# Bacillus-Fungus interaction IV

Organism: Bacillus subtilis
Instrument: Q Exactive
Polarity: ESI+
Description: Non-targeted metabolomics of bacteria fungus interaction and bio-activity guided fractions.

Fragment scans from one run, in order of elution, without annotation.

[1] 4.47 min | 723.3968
mass=186.028;height=7|mass=315.269;height=7|mass=399.228;height=21|mass=407.233;height=12|mass=425.243;height=21|mass=478.235;height=11|mass=522.793;height=7|mass=564.307;height=26|mass=625.395;height=15|mass=705.387;height=11|mass=723.400;height=100

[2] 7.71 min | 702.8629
mass=90.977;height=40|mass=158.964;height=47|mass=226.952;height=100|mass=294.939;height=4|mass=362.927;height=22|mass=430.914;height=6

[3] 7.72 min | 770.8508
mass=90.977;height=26|mass=91.902;height=3|mass=158.964;height=44|mass=226.952;height=100|mass=294.939;height=6|mass=362.927;height=25|mass=430.914;height=10

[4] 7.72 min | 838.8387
mass=82.060;height=3|mass=90.977;height=25|mass=91.904;height=5|mass=158.964;height=43|mass=226.952;height=100|mass=294.939;height=4|mass=362.926;height=34|mass=430.914;height=26|mass=762.587;height=4

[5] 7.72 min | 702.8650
mass=90.977;height=41|mass=91.906;height=2|mass=104.942;height=2|mass=158.964;height=46|mass=203.183;height=3|mass=226.952;height=100|mass=243.232;height=2|mass=294.941;height=3|mass=362.927;height=21|mass=430.915;height=8|mass=451.988;height=3|mass=493.666;height=3
